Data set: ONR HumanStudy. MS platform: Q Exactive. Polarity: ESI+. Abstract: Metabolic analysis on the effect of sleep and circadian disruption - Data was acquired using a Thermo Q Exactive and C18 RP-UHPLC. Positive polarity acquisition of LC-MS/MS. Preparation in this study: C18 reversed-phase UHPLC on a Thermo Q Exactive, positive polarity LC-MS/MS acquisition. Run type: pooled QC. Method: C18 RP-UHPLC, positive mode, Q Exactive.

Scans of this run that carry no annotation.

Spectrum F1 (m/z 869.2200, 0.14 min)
strong (>30%): 91.0573 237.0789 357.0680 287.0067 301.0589
medium (5-30%): 238.0807 358.0751 356.0787 239.0798 361.0324 73.0476 359.0719 300.0666 93.0552 167.0581 299.0656 362.0334 355.0766

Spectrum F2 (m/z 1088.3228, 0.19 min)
strong (>30%): 91.0573 237.0789 299.0604 355.0692 285.0087 359.0281 73.0471 167.0555
medium (5-30%): 356.0716 238.0796 300.0612 225.0424 357.0749 360.0281 286.0096 361.0343 239.0979 223.0665

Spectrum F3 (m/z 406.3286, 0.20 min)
strong (>30%): 406.3295 135.0028 360.3302
medium (5-30%): 203.0687 184.0756 361.3314 133.9836 152.1418 383.3372 73.0289 63.0529

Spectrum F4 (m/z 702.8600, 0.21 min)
strong (>30%): 226.9513 158.9639 90.9766
medium (5-30%): 362.9316 294.9419
weak (<5%): 159.9685

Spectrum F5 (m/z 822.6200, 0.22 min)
strong (>30%): 184.0734
medium (5-30%): 86.0964 146.9817
weak (<5%): 125.0006 797.1460 226.9545 498.1750 648.7592 588.4247 127.9107 273.9717 95.0860

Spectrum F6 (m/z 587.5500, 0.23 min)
strong (>30%): 587.5508
medium (5-30%): 90.9774 80.9484 315.1949 257.8233

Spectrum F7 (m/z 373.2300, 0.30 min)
strong (>30%): 90.9765 327.2272
medium (5-30%): 296.0956 158.9652
weak (<5%): 170.9658 77.9898 199.1843 59.0611 56.9419

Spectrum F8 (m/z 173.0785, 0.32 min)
strong (>30%): 173.0785 87.0441
medium (5-30%): 90.9766
weak (<5%): 88.0473 86.0601 151.9409

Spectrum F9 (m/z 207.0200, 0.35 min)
strong (>30%): 115.9641 73.0650 133.9748 101.0597
medium (5-30%): 117.9595 184.0016 59.0496 156.9905 165.9910 135.9720
weak (<5%): 185.9971 131.1086 116.9730 89.0605 74.0689 115.0766 87.0447 158.9874

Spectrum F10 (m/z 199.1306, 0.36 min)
strong (>30%): 199.1307 90.9766
medium (5-30%): 64.9777 74.0966 158.9640 158.1538
weak (<5%): 100.0757 101.0596

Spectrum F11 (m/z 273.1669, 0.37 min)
strong (>30%): 273.1666
weak (<5%): 87.0448 171.0646 62.9823 266.2695 150.1040 228.2165 223.1029 209.1027 194.0954 85.0649 109.1018 71.9223 61.0006

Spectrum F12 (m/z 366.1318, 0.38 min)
strong (>30%): 366.1320
medium (5-30%): 90.9765 162.9999 158.9652
weak (<5%): 334.1078 327.2321 289.0644 201.1533 71.0864 66.9988

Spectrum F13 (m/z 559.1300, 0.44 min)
strong (>30%): 559.1311
medium (5-30%): 91.0572
weak (<5%): 359.0670 225.0648 357.0737 93.0550 287.0100 90.9775 358.0742 158.9651 73.0476 301.0618 223.0660 360.0685 226.9547 225.0442 218.9223 288.0106

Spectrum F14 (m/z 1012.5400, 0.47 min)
strong (>30%): 146.9818 86.0964
medium (5-30%): 625.5305 808.6008
weak (<5%): 81.0705 626.5298 57.0706 95.0862 603.5448 67.0548 97.1018 71.0735 734.9166 92.1265 439.4426 69.0707 133.1013 85.1021

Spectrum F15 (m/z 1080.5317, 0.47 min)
strong (>30%): 146.9818 86.0964
medium (5-30%): 808.5999 625.5280
weak (<5%): 95.0861 81.0705 603.5310 809.5963 67.0549 824.6108 82.0979 157.0209 51.0694

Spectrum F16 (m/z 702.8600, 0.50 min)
strong (>30%): 226.9514 158.9640 90.9766
medium (5-30%): 294.9431 362.9319 184.0758 226.9314
weak (<5%): 227.9581 91.0579 355.0773 596.0832

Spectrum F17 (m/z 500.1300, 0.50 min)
strong (>30%): 90.9766 500.1302 158.9641 226.9513
medium (5-30%): 227.9576 228.9576 159.9687 160.9697 431.2931 116.0826

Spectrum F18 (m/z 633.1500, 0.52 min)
strong (>30%): 633.1498 226.9515
medium (5-30%): 90.9766 158.9640 91.0573 357.0751 358.0677 225.0649 359.0662
weak (<5%): 301.0643 294.9434 362.9324 93.0552 223.0672 73.0477 287.0117 224.0686 286.0138

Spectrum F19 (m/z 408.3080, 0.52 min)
strong (>30%): 81.0186 250.1774 94.0263
medium (5-30%): 221.1750 266.1722 178.1204 150.0889 164.1047 206.1515 251.1811 108.0421 192.1358 184.0736 136.0735 236.1624 122.0576 248.1617
weak (<5%): 220.1670

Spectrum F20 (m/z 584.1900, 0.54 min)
strong (>30%): 237.0790 299.0607
medium (5-30%): 238.0838 355.0693 300.0624 91.0573 167.0579 158.9659 239.0803 90.9776 356.0754 226.9548 237.0574 359.0333
weak (<5%): 223.0664 415.0394 281.0539 285.0125

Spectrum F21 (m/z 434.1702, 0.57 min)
strong (>30%): 237.0791
medium (5-30%): 238.0799 181.0712 239.0809
weak (<5%): 163.0604 223.0639 90.9767 385.1193

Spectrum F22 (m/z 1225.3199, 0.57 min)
strong (>30%): 91.0573 299.0667
medium (5-30%): 356.0754 73.0476 285.0139 361.0322 355.0765 357.0729 167.0575 359.0349 300.0668 358.0723 287.0095 301.0630 371.1084 360.0353 146.9835 1144.8599

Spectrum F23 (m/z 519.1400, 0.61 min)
strong (>30%): 299.0608 167.0554 91.0573
medium (5-30%): 300.0613 223.0637 149.0449 225.0429 344.9759 73.0476 281.0501 301.0593 239.0986 283.0290 168.0587 299.0295 359.0346
weak (<5%): 415.0452 447.3551

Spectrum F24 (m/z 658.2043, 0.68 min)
strong (>30%): 237.0791
medium (5-30%): 355.0699 299.0611 91.0574 238.0798 356.0739 181.0730 90.9774
weak (<5%): 285.0132 226.9543 357.0714 167.0571 299.0354 225.0455 156.2008 373.0854 176.1439 73.0477

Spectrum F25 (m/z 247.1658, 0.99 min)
strong (>30%): 124.0870
medium (5-30%): 224.9625 206.9482 201.9436 224.9272 177.9702 184.9723
weak (<5%): 125.0918 183.9341 230.1408 84.9603 195.9816 176.9735 148.0867 90.9482 128.9517

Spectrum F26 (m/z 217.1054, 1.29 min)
strong (>30%): 194.9437 176.9718
medium (5-30%): 200.1281 217.1045 194.9852 195.9433 128.9509 177.9673 146.9616 172.9534 193.9472 212.9542 158.0831 73.0292
weak (<5%): 176.9348 90.9485 195.9807 190.9658

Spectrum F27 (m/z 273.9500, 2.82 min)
strong (>30%): 211.9273 232.9318
medium (5-30%): 252.9548 234.9523 229.9383 211.9864 99.9879 228.9408 250.9386 210.9540 168.9462 84.9602 139.1397 199.9310 176.9407

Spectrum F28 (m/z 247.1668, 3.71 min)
strong (>30%): 124.0886
medium (5-30%): 224.9629 201.9465 206.9513 84.9601
weak (<5%): 184.9718 183.9345 87.0447 177.9691 247.1695 230.1423 125.0913 138.8919 213.9575 88.0762

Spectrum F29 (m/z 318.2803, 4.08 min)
strong (>30%): 318.2801 282.2645
medium (5-30%): 274.2781 256.2667 283.2651 201.9532 57.0707 173.8713 292.3402 114.0726
weak (<5%): 63.9724

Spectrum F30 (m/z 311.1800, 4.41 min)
strong (>30%): 209.1169 237.1116
medium (5-30%): 57.0706 248.9046 255.1235 238.1176 210.1227 73.0291 266.9128 189.1162 192.9117 287.9233 245.9039 91.0552 111.0450 153.0568 89.0603 213.0024
